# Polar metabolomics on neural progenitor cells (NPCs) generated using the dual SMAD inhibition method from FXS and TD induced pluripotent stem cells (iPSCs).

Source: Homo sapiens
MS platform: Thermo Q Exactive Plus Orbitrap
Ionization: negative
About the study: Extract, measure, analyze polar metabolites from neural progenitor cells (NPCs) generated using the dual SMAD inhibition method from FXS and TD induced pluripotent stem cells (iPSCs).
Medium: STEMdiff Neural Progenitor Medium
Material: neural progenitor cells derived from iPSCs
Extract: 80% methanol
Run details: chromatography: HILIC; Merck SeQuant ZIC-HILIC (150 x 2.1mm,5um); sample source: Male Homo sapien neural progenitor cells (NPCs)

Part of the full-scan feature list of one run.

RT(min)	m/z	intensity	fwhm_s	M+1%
9.17	258.038	3.5e5	10	-
9.17	294.993	2.1e5	14	-
9.17	476.075	1.8e5	10	17
9.19	100.984	3.2e5	34	-
9.19	172.957	2.4e5	10	-
9.20	243.027	8.5e5	10	8
9.20	419.068	3.6e5	10	17
9.22	401.057	4.7e5	9	13
9.22	383.047	2.6e5	10	-
9.22	390.981	2.6e5	10	-
9.22	74.992	2.5e5	33	-
9.22	372.971	2.8e5	17	-
9.24	99.007	8.8e5	20	-
9.24	85.028	7.7e5	20	-
9.24	165.039	6.8e5	26	-
9.24	83.012	3.8e5	17	-
9.24	203.067	2.3e5	13	-
9.24	115.029	2.2e5	16	-
9.24	164.071	2.0e5	20	-
9.24	199.097	1.5e5	31	-
9.24	149.071	1.5e5	9	-
9.24	171.040	1.5e5	10	-
9.26	188.093	2.8e5	10	-
9.26	172.051	2.6e5	11	-
9.26	220.083	1.7e5	7	-
9.26	121.059	1.4e5	9	-
9.27	466.014	2.3e5	6	-
9.27	464.097	1.9e5	7	-
9.29	217.989	4.8e5	9	-
9.29	229.083	4.5e5	10	16
9.29	323.078	4.0e5	9	9
9.29	161.993	2.8e5	10	-
9.29	118.003	2.7e5	9	-
9.29	233.078	2.5e5	10	-
9.29	117.020	2.4e5	7	-
9.29	295.966	1.8e5	7	-
9.29	206.068	1.8e5	9	-
9.29	178.072	1.6e5	7	-
9.29	134.054	1.5e5	10	-
9.29	127.014	1.4e5	13	-
9.29	303.013	1.3e6	6	4
9.29	444.032	7.4e5	5	7
9.29	340.997	6.9e5	5	-
9.29	422.050	1.6e5	6	-
9.29	585.038	1.6e5	6	30
9.31	146.016	4.6e5	9	-
9.31	464.006	2.2e5	6	-
9.31	197.082	2.0e5	26	-
9.31	106.043	1.8e5	9	-
9.31	101.034	1.8e5	30	-
9.32	391.032	9.3e5	7	16
9.32	390.036	2.2e5	7	-
9.32	347.040	1.9e5	10	-
9.34	167.996	7.8e5	10	-
9.34	409.043	6.3e5	13	15
9.34	259.971	5.8e5	8	-
9.34	297.955	4.8e5	4	-
9.34	400.989	4.0e5	5	-
9.34	467.091	3.7e5	8	16
9.34	420.964	2.0e5	4	-
9.34	408.047	1.5e5	13	-
9.34	379.008	1.9e5	7	-
9.34	407.027	1.9e5	6	-
9.36	288.997	4.5e5	6	-
9.36	357.947	3.5e5	10	-
9.36	141.008	3.3e5	7	-
9.36	377.922	2.1e5	13	-
9.36	618.004	1.9e5	6	-
9.38	229.011	9.4e5	11	5
9.38	261.028	4.2e5	7	4
9.38	78.954	3.1e5	17	-
9.38	307.007	3.0e5	7	-
9.38	326.989	2.8e5	10	-
9.38	476.984	1.9e5	7	-
9.38	143.070	1.8e5	35	-
9.39	489.993	1.8e5	11	-
9.41	76.003	6.8e5	10	-
9.41	500.930	4.1e5	10	22
9.41	203.057	3.3e5	14	-
9.41	218.068	3.2e5	14	-
9.41	170.996	2.6e5	6	-
9.41	119.035	2.2e5	7	-
9.41	168.040	2.1e5	17	-
9.41	79.029	2.0e5	7	-
9.41	143.035	2.0e5	7	-
9.41	106.048	1.9e5	7	-
9.41	76.987	1.9e5	14	-
9.41	137.054	1.5e5	13	-
9.41	152.082	1.4e5	8	-
9.41	672.939	3.4e5	8	-
9.41	574.962	3.1e5	9	6
9.43	335.965	8.0e5	9	-
9.43	146.054	6.1e5	7	-
9.43	104.024	3.5e5	16	-
9.43	78.952	3.3e5	10	-
9.43	78.950	3.1e5	6	-
9.43	770.915	2.8e5	6	-
9.43	433.942	8.3e5	7	2
9.43	555.865	3.3e5	13	-
9.45	531.920	7.1e5	7	-
9.45	294.928	6.1e5	11	-
9.45	101.059	4.0e5	102	-
9.45	84.027	2.7e5	20	-
9.45	140.975	2.3e5	11	-
9.45	414.868	1.8e5	6	-
9.45	378.012	1.6e5	13	-
9.45	359.911	1.6e5	8	-
9.46	402.995	2.2e5	11	10
9.48	176.927	1.3e6	7	-
9.48	176.928	1.3e6	9	-
9.48	174.946	1.2e6	16	-
9.48	176.943	1.0e6	9	-
9.48	280.035	3.5e5	12	-
9.48	176.859	2.8e5	10	-
9.48	177.010	2.5e5	11	-
9.48	178.085	2.0e5	7	-
9.48	78.618	1.8e5	11	-
9.48	336.876	1.8e5	7	-
9.48	175.797	1.6e5	9	-
9.48	308.057	1.5e5	27	-
9.48	629.896	1.9e5	13	-
9.48	314.893	1.6e5	13	-
9.50	236.902	7.4e5	11	-
9.50	488.877	5.0e5	14	-
9.50	97.434	4.6e5	13	-
9.50	96.506	4.4e5	13	-
9.50	176.920	2.9e5	7	-
9.50	196.275	2.7e5	9	-
9.50	193.629	2.6e5	10	-
9.50	475.989	2.5e5	16	-
9.50	300.909	2.3e5	15	-
9.50	285.111	2.3e5	4	-
9.50	118.950	2.3e5	16	-
9.50	432.856	2.0e5	6	-
9.50	257.044	4.1e5	10	-
9.52	216.088	7.3e5	6	-
9.52	96.975	7.1e5	13	-
9.52	96.980	4.6e5	9	-
9.52	177.939	4.2e5	13	-
9.52	198.917	3.9e5	26	-
9.52	397.890	3.7e5	15	-
9.52	78.935	3.4e5	9	-
9.52	78.951	3.1e5	10	-
9.52	176.948	2.2e5	7	-
9.52	102.055	2.0e5	11	-
9.52	78.966	1.9e5	6	-
9.52	271.060	1.8e5	4	-
9.52	245.079	1.7e5	4	-
9.53	316.869	7.3e5	14	-
9.53	298.858	2.7e5	14	-
9.53	426.818	1.4e5	14	-
9.55	194.955	1.1e6	6	-
9.55	176.929	7.7e5	6	-
9.55	412.870	5.8e5	27	-
9.55	78.964	4.3e5	7	-
9.55	634.745	3.8e5	6	17
9.55	586.854	2.5e5	10	-
9.55	222.078	2.4e5	4	-
9.55	143.070	2.3e5	6	-
9.55	194.923	2.0e5	6	-
9.55	281.249	1.9e5	51	-
9.55	618.786	1.6e5	11	-
9.57	105.018	3.7e5	26	-
9.57	171.102	3.5e5	27	-
9.57	266.088	2.3e5	20	-
9.57	146.045	2.2e5	10	-
9.58	478.922	2.2e5	11	-
9.60	333.059	1.2e6	10	12
9.60	356.999	9.1e5	19	-
9.60	610.800	6.3e5	15	-
9.60	133.006	3.8e5	10	-
9.60	122.023	2.8e5	7	-
9.60	134.046	2.7e5	14	-
9.60	260.026	2.3e5	13	-
9.60	281.115	1.8e5	7	-
9.60	239.068	1.6e5	6	-
9.60	270.100	1.5e5	4	-
9.60	245.104	1.4e5	6	-
9.60	554.779	2.2e5	18	-
9.62	71.012	7.1e5	9	-
9.62	147.030	4.9e5	9	-
9.62	230.991	4.9e5	13	-
9.62	196.062	4.7e5	9	-
9.62	156.056	4.6e5	4	-
9.62	78.962	4.1e5	17	-
9.62	142.040	3.8e5	9	-
9.62	277.033	3.6e5	13	-
9.62	176.057	3.5e5	11	-
9.62	534.805	3.5e5	20	-
9.62	162.030	3.1e5	11	-
9.62	122.071	2.7e5	4	-
9.62	98.965	2.5e5	21	-
9.62	220.083	2.3e5	10	-
9.62	182.046	1.8e5	6	-
9.62	133.762	1.7e5	9	-
9.62	124.039	1.7e5	6	-
9.62	221.068	1.7e5	4	-
9.62	276.100	1.6e5	4	-
9.62	132.270	1.6e5	9	-
9.62	235.083	1.6e5	6	-
9.62	436.828	6.3e5	21	-
9.64	210.007	1.1e6	11	-
9.64	274.025	1.0e6	7	-
9.64	480.982	8.7e5	13	17
9.64	72.992	4.4e5	13	-
9.64	349.022	2.0e5	23	-
9.64	652.756	1.7e5	21	-
9.64	510.861	1.5e5	23	-
9.64	496.863	1.5e5	18	-
9.67	412.882	9.7e5	23	-
9.67	237.980	5.5e5	10	-
9.67	278.975	1.9e5	10	-
9.67	212.075	1.8e5	14	-
9.67	244.059	1.5e5	13	-
9.67	125.023	1.5e5	6	-
9.67	317.058	8.0e5	10	-
9.69	319.037	8.8e5	11	11
9.69	276.980	3.6e5	11	-
9.69	152.985	3.5e5	13	-
9.69	374.957	2.9e5	11	-
9.69	311.169	2.5e5	34	-
9.69	165.018	2.4e5	11	-
9.69	124.047	2.3e5	108	-
9.69	158.024	2.2e5	6	-
9.69	423.161	1.8e5	30	-
9.69	209.030	1.6e5	13	-
9.69	472.933	1.5e5	16	-
9.71	266.968	7.3e5	11	-
9.71	135.038	1.9e5	7	-
9.71	84.044	1.5e5	7	-
9.71	176.065	1.4e5	7	-
9.74	325.184	2.8e5	37	20
9.74	265.148	2.5e5	31	13
9.74	330.879	1.8e5	26	-
9.74	96.938	1.7e5	7	-
9.74	194.056	1.5e5	6	-
9.74	387.117	4.8e5	10	-
9.76	387.010	5.4e5	10	8
9.76	72.008	1.7e5	26	-
9.76	96.963	1.6e5	6	-
9.76	185.111	1.5e5	7	-
9.78	80.964	5.2e5	45	-
9.78	96.965	5.0e5	9	-
9.78	96.972	4.4e5	7	-
9.78	85.028	2.4e5	14	-
9.78	434.864	2.3e5	16	-
9.78	122.974	2.2e5	7	-
9.78	118.950	2.0e5	13	-
9.78	102.055	1.6e5	9	-
9.79	474.813	1.8e5	28	-
9.81	103.039	1.4e5	14	-
9.83	311.981	2.3e5	11	-
9.83	252.089	1.6e5	4	-
9.84	312.977	8.9e5	11	7
9.86	135.038	2.0e5	9	-
9.86	106.043	1.9e5	6	-
9.86	160.070	1.9e5	6	-
9.86	119.035	1.8e5	7	-
9.86	83.032	1.8e5	10	-
9.86	535.037	3.3e5	10	16
9.88	319.044	5.0e5	24	-
9.88	143.035	3.7e5	9	-
9.88	197.082	2.4e5	9	-
9.88	220.083	2.2e5	7	-
9.88	135.023	2.2e5	10	-
9.88	217.084	2.1e5	7	-
9.88	112.003	2.0e5	17	-
9.88	119.043	1.9e5	7	-
9.88	163.050	1.8e5	9	-
9.88	131.060	1.7e5	17	-
9.88	186.066	1.7e5	6	-
9.88	188.082	1.7e5	11	-
9.88	207.052	1.6e5	7	-
9.88	304.992	1.4e5	9	-
9.88	422.026	9.9e5	10	-
9.90	167.056	2.6e5	16	-
9.90	194.056	2.2e5	7	-
9.90	603.966	2.2e5	15	17
9.90	151.070	2.2e5	30	-
9.90	187.098	2.1e5	20	-
9.90	238.073	1.7e5	7	-
9.90	185.154	1.6e5	26	-
9.90	199.098	1.6e5	6	-
9.90	426.914	1.5e5	19	-
9.90	93.019	1.5e5	7	-
9.90	265.084	1.5e5	9	-
9.90	240.100	1.5e5	8	-
9.90	308.127	1.5e5	6	-
9.90	190.081	1.4e5	6	-
9.93	723.912	5.6e5	16	-
9.93	328.937	4.3e5	16	-
9.93	346.948	3.0e5	15	-
9.93	282.020	7.2e5	11	19
9.95	625.935	9.2e5	13	30
9.95	545.969	7.9e5	11	23
9.95	264.473	3.2e5	10	-
9.95	392.903	1.9e5	10	-
9.96	516.973	2.8e5	8	38
9.97	390.955	2.1e5	19	-
9.98	473.170	1.4e5	17	-
10.00	134.046	5.6e5	33	-
10.00	220.083	2.7e5	13	-
10.00	164.057	2.5e5	6	-
10.00	187.081	2.1e5	16	-
10.00	126.018	2.1e5	36	-
10.00	216.052	2.1e5	19	-
10.00	176.065	1.9e5	11	-
10.00	137.071	1.8e5	27	-
10.00	135.024	1.8e5	16	-
10.00	123.066	1.8e5	26	-
10.00	90.026	1.7e5	10	-
10.00	103.039	1.6e5	10	-
10.00	124.058	1.6e5	6	-
10.00	163.050	1.6e5	6	-
10.00	190.081	1.5e5	16	-
10.00	119.048	1.4e5	6	-
10.00	565.093	2.2e5	13	17
10.00	685.007	1.5e5	13	16
10.02	189.051	4.5e5	13	-
10.02	131.043	2.0e5	7	-
10.02	98.965	1.9e5	39	-
10.02	195.051	1.8e5	17	-
10.02	96.965	1.8e5	9	-
10.02	197.057	1.6e5	11	-
10.05	289.115	1.0e6	10	14
10.05	625.946	3.9e5	6	-
10.05	387.092	2.9e5	8	11
10.05	272.000	2.1e5	10	-
10.07	170.996	2.5e5	44	-
10.07	308.978	1.8e5	10	-
10.09	314.880	2.7e5	13	-
10.09	105.018	2.3e5	40	-
10.09	454.839	1.8e5	13	-
10.10	536.069	3.2e5	10	17
10.12	393.008	2.1e5	20	-
10.12	426.012	1.6e5	7	-
10.12	394.846	1.5e5	31	-
10.14	175.035	8.6e5	10	-
10.14	132.029	7.9e5	11	-
10.14	241.012	4.3e5	9	7
10.14	349.054	1.9e5	17	-
10.14	338.989	1.5e5	10	-
10.17	356.999	1.0e6	7	9
10.19	378.981	2.3e5	10	-
10.19	545.103	1.8e5	9	19
10.19	476.959	1.8e5	10	-
10.19	85.003	1.6e5	9	-
10.21	94.003	1.3e6	10	-
10.21	96.008	1.1e6	23	-
10.21	117.019	8.3e5	7	-
10.21	104.024	6.3e5	11	-
10.21	109.003	4.5e5	7	-
10.21	143.035	3.8e5	6	-
10.21	118.003	3.8e5	7	-
10.21	72.992	3.6e5	10	-
10.21	119.035	3.5e5	7	-
10.21	156.040	2.9e5	9	-
10.21	152.082	2.2e5	13	-
10.21	181.072	2.1e5	11	-
10.21	142.061	2.1e5	6	-
10.21	209.067	2.0e5	16	-
10.21	192.088	1.9e5	11	-
10.21	83.032	1.8e5	7	-
10.21	194.056	1.8e5	6	-
10.21	178.081	1.6e5	9	-
10.21	207.052	1.5e5	6	-
10.21	143.045	1.5e5	9	-
10.24	563.113	1.1e6	7	20
10.24	425.081	1.3e6	11	16
10.26	157.086	2.3e5	69	-
10.26	615.260	1.7e5	17	38
10.26	569.239	2.1e5	16	27
10.28	461.027	8.7e5	11	18
10.28	146.045	7.7e5	10	-
10.28	130.032	7.3e5	11	-
10.28	108.038	5.5e5	7	-
10.28	540.994	2.0e5	13	-
10.28	244.046	1.7e5	9	-
10.29	443.016	1.1e6	13	16
10.29	607.174	8.9e5	8	26
10.29	629.275	2.6e5	16	-
10.31	423.042	1.0e6	10	11
10.31	325.065	8.7e5	10	13
10.31	629.158	2.8e5	9	27
10.31	102.055	2.5e5	41	-
10.31	511.105	1.8e5	12	24
10.31	543.003	1.8e5	13	-
10.31	83.012	1.5e5	13	-
10.31	521.021	4.5e5	13	14
10.31	490.080	4.4e5	10	24
10.31	226.035	1.5e5	10	-
10.33	90.026	2.0e5	17	-
10.33	445.025	1.6e5	14	-
10.36	142.050	2.9e5	79	-
10.36	103.039	1.8e5	26	-
10.36	99.007	1.4e5	23	-
10.36	380.015	1.4e5	16	-
10.38	113.023	2.1e5	37	-
10.38	85.003	1.9e5	7	-
10.38	199.097	1.9e5	43	-
